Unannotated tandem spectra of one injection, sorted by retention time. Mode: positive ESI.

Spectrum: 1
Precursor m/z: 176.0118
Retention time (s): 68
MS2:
147.001   10
146.006   32
144.987   6
140.007   7
139.053   7
138.001   10
137.001   92
136.053   6
128.045   6
116.006   34
110.993   6
107.998   18
106.999   72
101.003   24
99.987   7
98.989   8
97.994   100
89.976   7
END

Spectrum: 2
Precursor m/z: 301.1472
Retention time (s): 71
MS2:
299.206   10
285.184   10
258.249   14
240.990   16
232.002   11
226.102   10
223.945   100
223.135   14
221.115   10
221.019   10
220.927   17
186.121   10
182.941   10
176.956   10
165.919   11
162.973   23
137.000   12
95.087   12
END

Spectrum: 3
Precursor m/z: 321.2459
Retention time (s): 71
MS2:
319.223   13
261.189   8
244.984   6
244.943   6
243.988   6
242.982   15
241.994   6
241.142   8
240.990   26
238.885   8
199.138   8
180.981   14
172.209   7
163.978   7
162.974   100
157.077   8
147.952   6
97.993   9
END

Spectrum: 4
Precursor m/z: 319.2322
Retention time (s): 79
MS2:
317.207   4
303.244   3
285.181   3
258.998   3
243.922   3
242.982   12
241.991   4
240.989   95
239.125   3
212.116   4
193.073   3
180.985   14
176.004   3
164.970   12
163.975   9
162.974   100
145.109   3
107.004   3
END

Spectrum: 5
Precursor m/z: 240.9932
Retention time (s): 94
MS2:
239.132   7
239.061   8
201.122   7
198.873   8
193.092   9
181.118   6
180.981   13
175.070   8
169.069   6
164.969   11
163.980   8
162.974   100
162.796   8
134.976   5
100.931   6
88.886   6
END

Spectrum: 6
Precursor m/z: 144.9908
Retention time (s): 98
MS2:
137.003   8
131.957   7
128.079   6
123.990   18
116.901   9
116.004   23
114.986   31
113.984   8
110.997   8
106.998   32
106.979   10
105.982   71
104.985   6
104.008   7
102.944   7
102.009   7
101.951   7
97.995   100
END

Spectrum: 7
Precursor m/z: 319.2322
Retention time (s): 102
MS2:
317.222   7
317.154   3
258.995   3
248.912   4
243.981   3
242.982   8
241.992   5
240.988   100
239.094   3
239.038   4
199.860   3
195.058   4
181.064   4
180.986   19
164.970   11
162.974   82
149.136   4
148.973   4
END

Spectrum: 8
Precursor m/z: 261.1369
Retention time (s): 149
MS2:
259.123   100
259.081   64
253.008   59
245.189   58
224.077   68
220.948   60
219.914   88
219.150   69
213.960   64
211.979   64
201.123   68
193.126   71
181.124   72
181.003   60
174.955   59
171.119   68
164.928   78
77.949   69
END

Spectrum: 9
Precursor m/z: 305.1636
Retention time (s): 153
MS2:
303.188   100
303.159   65
303.137   73
303.068   63
276.893   63
267.919   81
261.221   71
245.068   67
238.071   64
232.102   64
229.113   61
228.928   99
227.144   63
225.011   68
183.987   72
183.022   73
178.165   61
149.027   68
END

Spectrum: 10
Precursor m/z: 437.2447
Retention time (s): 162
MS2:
435.269   60
434.288   87
378.047   58
376.262   76
365.267   56
358.972   55
344.085   68
322.391   58
263.071   66
247.087   66
244.121   58
240.929   59
237.129   55
233.113   66
204.897   55
192.962   68
162.973   100
128.984   53
END

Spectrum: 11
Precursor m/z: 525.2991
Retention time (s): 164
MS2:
523.585   78
460.965   86
448.062   73
443.134   73
406.908   71
405.068   68
403.915   92
402.936   71
398.966   78
372.139   71
370.869   68
355.441   75
337.110   68
231.057   68
211.059   73
190.971   70
179.987   90
160.206   100
END

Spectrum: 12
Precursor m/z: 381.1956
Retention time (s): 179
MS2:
379.171   100
365.195   57
363.180   42
347.182   86
337.164   78
335.148   62
329.171   41
303.119   45
301.083   58
295.107   46
275.126   44
267.128   38
247.091   49
240.163   38
225.028   38
207.100   66
164.080   39
121.067   40
END

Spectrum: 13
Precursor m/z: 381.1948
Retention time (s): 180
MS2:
379.173   100
379.118   32
365.191   75
348.187   33
347.180   35
335.140   57
305.144   33
277.137   45
267.121   49
263.127   40
249.112   35
223.095   63
221.114   38
195.100   38
191.100   48
165.127   32
123.051   33
109.062   39
END

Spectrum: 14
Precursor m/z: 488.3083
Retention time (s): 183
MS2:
486.806   28
470.287   49
433.144   26
414.300   29
413.264   100
403.195   30
288.081   27
287.079   25
279.109   25
265.074   27
263.106   26
255.107   26
243.161   26
237.040   28
202.077   26
194.119   31
181.070   25
135.115   26
END

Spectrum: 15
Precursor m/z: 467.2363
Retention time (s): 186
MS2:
465.247   100
465.201   37
463.185   26
436.210   25
412.287   29
391.211   41
377.193   24
335.185   47
335.151   57
331.185   39
293.134   56
291.123   25
289.187   22
265.082   26
263.123   23
249.112   26
235.133   54
235.093   78
END

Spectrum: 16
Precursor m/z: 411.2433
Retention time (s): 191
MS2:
409.215   100
365.196   74
333.199   28
331.183   53
287.130   29
278.146   28
266.095   28
253.993   27
250.154   34
235.062   28
201.139   29
191.101   43
186.936   27
171.132   29
161.058   27
119.087   31
115.058   32
93.034   31
END

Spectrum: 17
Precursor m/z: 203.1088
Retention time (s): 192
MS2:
200.964   39
198.989   39
194.111   45
184.036   43
182.901   41
179.043   46
172.073   60
164.971   48
162.971   100
154.069   55
153.960   42
143.985   39
141.957   45
137.983   50
134.981   46
134.097   39
125.045   52
119.086   38
END

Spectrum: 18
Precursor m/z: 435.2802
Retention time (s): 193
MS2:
433.221   58
417.254   42
403.243   58
311.823   37
307.110   37
295.192   39
293.135   56
265.167   37
263.116   35
263.094   37
261.150   37
245.121   37
236.135   38
235.130   100
217.154   36
182.051   39
143.083   36
94.036   44
END

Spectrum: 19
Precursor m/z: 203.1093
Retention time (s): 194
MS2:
201.091   38
191.002   34
181.051   38
175.084   31
175.010   31
174.060   83
169.105   44
168.996   34
167.087   51
163.008   50
162.971   100
162.133   40
149.951   37
147.116   47
119.087   37
116.968   35
95.089   44
91.055   56
END

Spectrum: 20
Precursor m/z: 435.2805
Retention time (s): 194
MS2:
433.251   29
417.265   15
404.240   22
403.243   16
275.161   13
261.145   21
260.074   14
246.143   13
246.059   14
245.158   14
236.136   27
235.132   100
223.083   16
217.120   19
191.073   13
149.095   21
148.088   13
118.917   14
END

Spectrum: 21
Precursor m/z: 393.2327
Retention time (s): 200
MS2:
376.216   52
375.217   49
343.266   52
319.154   44
317.206   45
305.181   44
277.145   56
275.210   48
249.144   43
201.038   42
195.114   41
173.131   69
145.088   52
140.111   54
127.112   48
121.101   44
110.104   45
109.102   100
END

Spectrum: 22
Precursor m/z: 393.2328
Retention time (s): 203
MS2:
381.192   62
375.212   98
331.209   62
287.096   83
249.185   60
237.081   76
235.092   72
227.036   64
225.192   69
207.097   100
178.061   64
161.136   64
149.034   80
144.145   66
118.982   63
112.076   72
107.085   63
77.891   67
END

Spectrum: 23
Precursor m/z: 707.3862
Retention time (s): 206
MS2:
368.207   4
367.210   23
366.196   29
365.195   100
347.181   6
331.188   11
320.151   6
319.150   8
301.136   5
283.096   4
263.093   6
255.087   6
247.130   8
235.131   5
207.100   13
205.083   8
195.097   6
165.050   7
END

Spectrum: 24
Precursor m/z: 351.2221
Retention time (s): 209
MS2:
349.198   79
334.205   24
333.210   47
317.207   35
305.174   49
303.154   18
287.203   22
277.142   39
275.161   19
271.128   26
263.125   42
247.169   20
221.118   32
207.099   68
205.080   20
193.121   100
191.104   50
117.072   18
END

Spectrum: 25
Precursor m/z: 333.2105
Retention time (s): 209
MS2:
331.238   56
331.188   100
303.237   38
299.200   40
292.142   39
291.211   72
275.989   41
271.206   38
261.228   38
261.147   37
257.973   40
237.119   37
227.140   46
191.142   42
179.963   37
175.054   49
147.117   40
141.069   39
END

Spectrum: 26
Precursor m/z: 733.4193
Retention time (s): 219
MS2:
433.123   11
393.120   10
392.209   24
391.275   11
391.208   100
390.195   14
389.188   64
373.183   12
367.209   26
367.107   10
364.077   10
357.203   14
327.158   12
261.141   10
247.125   21
191.067   20
184.163   11
135.921   10
END

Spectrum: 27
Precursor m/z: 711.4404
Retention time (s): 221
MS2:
709.391   2
369.212   4
368.213   17
367.209   100
367.106   2
365.193   9
333.201   12
329.166   2
319.158   3
245.120   3
237.079   3
221.115   3
220.102   3
211.061   3
208.100   5
207.097   26
153.025   2
151.035   2
END

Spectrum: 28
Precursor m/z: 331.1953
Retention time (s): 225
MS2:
315.191   60
302.143   65
279.170   55
272.177   56
257.222   65
241.158   57
231.133   65
231.112   58
219.135   59
186.140   57
183.114   74
163.116   55
133.103   58
131.085   100
125.059   56
124.994   53
109.066   60
103.055   55
END

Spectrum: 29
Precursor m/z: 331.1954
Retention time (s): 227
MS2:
329.175   79
296.208   86
286.008   100
285.103   84
256.036   92
254.033   82
219.141   90
203.148   82
203.114   81
167.086   82
163.111   76
161.106   81
145.102   76
144.099   75
131.070   87
127.007   75
116.972   86
107.055   82
END

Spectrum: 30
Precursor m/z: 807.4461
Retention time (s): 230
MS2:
678.686   5
439.200   7
438.199   28
437.195   100
435.272   7
395.239   8
394.243   11
393.223   19
391.204   5
389.274   5
363.133   6
361.061   5
343.052   5
327.132   6
325.173   6
235.130   8
192.194   5
120.929   5
END

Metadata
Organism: Cyanobacteria
MS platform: maXis
Preparation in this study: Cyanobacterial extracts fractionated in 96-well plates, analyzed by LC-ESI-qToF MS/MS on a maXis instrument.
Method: LC-ESI-qToF MS/MS, maXis
Project: Cyanobacteria
Repository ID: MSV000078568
